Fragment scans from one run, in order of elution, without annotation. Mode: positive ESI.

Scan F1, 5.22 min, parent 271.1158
(154.9971 17)
(212.0801 16)
(237.0784 39)
(239.0900 47)
(240.1114 18)
(252.0829 76)
(253.0885 36)
(254.1117 35)
(255.1048 21)
(269.1077 100)

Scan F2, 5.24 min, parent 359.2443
(171.1112 3)
(180.0005 4)
(214.0801 3)
(215.1056 5)
(249.2030 3)
(278.1635 3)
(357.1326 6)
(357.2098 4)
(357.2852 3)
(359.2412 100)

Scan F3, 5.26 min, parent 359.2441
(135.0842 6)
(143.0809 5)
(195.0944 6)
(197.1387 6)
(257.1374 6)
(335.1475 4)
(357.1496 7)
(357.1967 5)
(359.2398 100)

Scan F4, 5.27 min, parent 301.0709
(185.1296 13)
(238.2161 6)
(282.0477 31)
(283.0553 9)
(284.0670 100)
(285.0665 27)
(286.0725 13)
(299.1485 7)
(299.1923 8)
(301.0687 31)

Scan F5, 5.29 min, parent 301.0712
(94.8663 7)
(183.0900 8)
(211.0834 6)
(212.0905 14)
(282.0502 26)
(284.0638 100)
(285.0683 28)
(286.0747 9)
(299.0518 8)
(301.0688 33)

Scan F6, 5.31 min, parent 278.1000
(189.0741 4)
(219.1848 3)
(247.0581 7)
(247.1162 3)
(261.0714 6)
(262.0819 42)
(263.0818 8)
(264.0716 3)
(276.1700 3)
(278.0969 100)

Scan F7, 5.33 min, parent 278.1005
(131.0830 3)
(189.0745 3)
(203.0874 5)
(219.1746 3)
(247.0558 11)
(261.0750 4)
(262.0813 51)
(263.0836 10)
(276.2660 3)
(278.0965 100)

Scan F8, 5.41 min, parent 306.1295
(135.0832 7)
(251.0881 6)
(258.0581 7)
(266.1167 7)
(274.0226 8)
(287.1289 6)
(288.0948 7)
(290.0219 18)
(303.1003 6)
(304.1110 100)

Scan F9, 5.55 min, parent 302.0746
(131.0797 4)
(147.1174 5)
(279.0933 6)
(283.0574 6)
(283.2029 5)
(284.0659 100)
(285.0685 35)
(286.0719 11)
(288.0603 8)
(300.1346 5)

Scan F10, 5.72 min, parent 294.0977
(107.0507 16)
(145.0977 11)
(243.0874 12)
(268.1111 17)
(269.1034 11)
(275.2002 12)
(276.0956 100)
(277.0988 15)
(278.0965 21)
(292.1155 25)

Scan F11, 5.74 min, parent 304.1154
(271.0630 6)
(273.0722 5)
(284.0622 5)
(286.0797 19)
(288.0574 13)
(288.0938 14)
(302.0695 6)
(302.0971 9)
(302.1729 6)
(304.1136 100)

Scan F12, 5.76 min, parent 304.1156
(111.0442 6)
(271.0569 7)
(272.0587 6)
(285.0682 10)
(286.0827 17)
(287.0899 6)
(288.0905 8)
(289.0658 5)
(302.0983 11)
(304.1118 100)

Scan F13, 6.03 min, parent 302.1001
(105.0707 12)
(117.0670 11)
(145.1023 11)
(243.1120 9)
(286.0831 20)
(288.0591 13)
(288.0927 20)
(300.0905 8)
(300.1400 9)
(302.0963 100)

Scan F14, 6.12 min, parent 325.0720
(117.0671 10)
(158.9186 8)
(183.0939 9)
(223.2462 10)
(307.7169 10)
(308.0648 100)
(309.0706 38)
(310.0742 20)
(311.0790 14)
(325.0708 30)

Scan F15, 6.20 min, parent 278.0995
(105.0721 14)
(121.1031 8)
(134.1028 8)
(149.1303 8)
(181.0427 8)
(235.1646 8)
(259.2016 7)
(274.6983 8)
(276.1354 7)
(278.0969 100)

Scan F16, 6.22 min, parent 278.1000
(105.0660 7)
(149.1350 6)
(161.1312 6)
(217.1049 9)
(218.1734 5)
(224.1299 20)
(235.1725 4)
(259.2059 6)
(276.0920 4)
(278.0984 100)

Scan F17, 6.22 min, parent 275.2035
(93.0985 78)
(121.0984 52)
(175.9651 63)
(176.0617 89)
(203.0974 100)
(208.0245 63)
(215.0795 75)
(229.1073 43)
(245.1011 64)
(259.2036 61)

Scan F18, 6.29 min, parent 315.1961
(115.9638 9)
(253.0418 10)
(285.0700 9)
(296.0720 9)
(297.0693 15)
(298.0822 100)
(299.0846 47)
(300.0891 14)
(301.1039 11)
(315.1965 27)

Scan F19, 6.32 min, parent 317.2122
(121.1005 10)
(129.0739 11)
(285.0778 12)
(297.0737 22)
(298.0809 100)
(299.0853 12)
(300.0931 10)
(315.0798 18)
(315.1892 9)
(317.2080 36)

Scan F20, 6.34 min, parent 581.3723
(199.0997 5)
(200.1100 6)
(278.0988 9)
(280.1144 7)
(302.0849 5)
(375.1958 6)
(413.2668 6)
(469.2384 6)
(578.2615 5)
(581.3668 100)

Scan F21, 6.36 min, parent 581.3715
(219.1973 5)
(228.1317 6)
(259.1156 4)
(267.1243 5)
(267.1731 6)
(278.0992 13)
(279.1053 8)
(408.9282 5)
(533.0518 5)
(581.3672 100)

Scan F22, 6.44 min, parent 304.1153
(164.1125 8)
(260.0597 8)
(264.0382 8)
(273.0731 10)
(286.0822 11)
(288.0938 21)
(289.0970 11)
(290.1130 14)
(302.0997 13)
(304.1110 100)

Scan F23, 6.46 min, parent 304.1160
(105.0708 8)
(131.0914 6)
(177.0934 6)
(205.1310 8)
(208.1422 6)
(221.1328 7)
(288.0980 9)
(290.1108 18)
(302.1024 11)
(304.1122 100)

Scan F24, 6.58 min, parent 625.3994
(297.1012 23)
(298.1245 31)
(304.1141 100)
(305.1198 51)
(306.0889 24)
(325.0737 23)
(366.1263 24)
(393.9492 28)
(555.3885 30)
(583.2916 21)

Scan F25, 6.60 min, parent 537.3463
(112.0439 3)
(156.0733 4)
(199.0937 2)
(215.0904 3)
(297.1023 2)
(406.9028 3)
(425.0862 3)
(465.2544 3)
(537.3392 100)

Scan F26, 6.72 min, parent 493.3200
(97.0093 4)
(142.0645 11)
(171.0612 5)
(172.0760 3)
(200.0622 4)
(200.1032 5)
(259.1296 3)
(260.1357 4)
(381.1855 7)
(493.3149 100)

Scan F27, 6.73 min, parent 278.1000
(81.1130 6)
(109.0166 6)
(149.0218 8)
(153.0645 6)
(168.9471 5)
(196.0654 7)
(203.0903 6)
(221.1152 8)
(229.0788 6)
(278.0962 100)

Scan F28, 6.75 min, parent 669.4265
(243.1136 2)
(279.1924 2)
(319.1335 3)
(328.1133 3)
(339.1882 2)
(365.1438 3)
(373.2339 2)
(414.2730 2)
(500.1434 2)
(669.4204 100)

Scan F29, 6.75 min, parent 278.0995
(162.0479 5)
(163.1053 5)
(170.9597 6)
(260.1609 4)
(261.2158 4)
(278.0976 100)

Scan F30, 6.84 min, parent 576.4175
(121.0641 19)
(133.0851 12)
(177.1188 14)
(233.1904 18)
(265.1611 9)
(277.2157 16)
(447.2555 9)
(559.3868 48)
(560.3867 12)
(576.4116 100)

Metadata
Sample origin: Cyanobacteria
Instrument: maXis
Preparation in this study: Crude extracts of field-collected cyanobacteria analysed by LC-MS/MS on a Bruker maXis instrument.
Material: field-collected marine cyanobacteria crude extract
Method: maXis LC-MS/MS
Study: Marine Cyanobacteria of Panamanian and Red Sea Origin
